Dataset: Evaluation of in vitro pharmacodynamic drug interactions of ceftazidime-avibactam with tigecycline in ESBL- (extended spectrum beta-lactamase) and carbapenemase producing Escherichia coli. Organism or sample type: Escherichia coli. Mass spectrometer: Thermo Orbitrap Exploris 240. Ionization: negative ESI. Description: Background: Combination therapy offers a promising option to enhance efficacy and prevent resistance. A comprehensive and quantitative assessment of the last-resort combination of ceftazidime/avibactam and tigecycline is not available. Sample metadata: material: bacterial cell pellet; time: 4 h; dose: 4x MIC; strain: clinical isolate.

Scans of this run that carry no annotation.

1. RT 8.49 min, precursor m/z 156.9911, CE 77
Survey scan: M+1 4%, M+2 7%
59.0140 100

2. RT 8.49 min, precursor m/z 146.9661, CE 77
61.9885 100 / 45.9936 4

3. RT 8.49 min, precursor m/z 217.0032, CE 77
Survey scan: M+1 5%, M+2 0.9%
217.0047 9 / 174.9928 34 / 59.0139 100

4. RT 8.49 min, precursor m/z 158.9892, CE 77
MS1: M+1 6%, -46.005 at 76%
152.5462 14 / 116.9290 63 / 82.5972 15 / 59.0139 100 / 48.3415 15 / 46.5880 15 / 43.6815 17 / 41.1101 17

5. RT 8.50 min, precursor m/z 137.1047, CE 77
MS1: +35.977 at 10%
137.1049 100 / 129.8676 5 / 93.0350 7

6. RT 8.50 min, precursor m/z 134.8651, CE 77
135.0442 3 / 135.0325 5 / 134.8948 10 / 134.8657 100

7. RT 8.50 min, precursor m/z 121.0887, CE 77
121.0887 100 / 96.7327 8 / 81.0614 7 / 62.3083 6 / 59.7631 7 / 41.8071 7

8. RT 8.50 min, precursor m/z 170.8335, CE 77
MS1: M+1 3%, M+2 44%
170.8340 100 / 162.8166 22 / 126.3268 22 / 74.8512 26 / 62.5505 22 / 56.7941 23

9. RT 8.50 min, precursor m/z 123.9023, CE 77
123.9024 100 / 74.9558 8 / 70.9503 8 / 40.9047 6

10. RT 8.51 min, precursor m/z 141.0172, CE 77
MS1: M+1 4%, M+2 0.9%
59.0139 100

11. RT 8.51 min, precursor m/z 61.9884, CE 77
61.9885 100 / 45.9935 8

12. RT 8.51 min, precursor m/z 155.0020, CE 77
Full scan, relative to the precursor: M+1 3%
57.0509 96 / 53.9302 85 / 42.0201 100
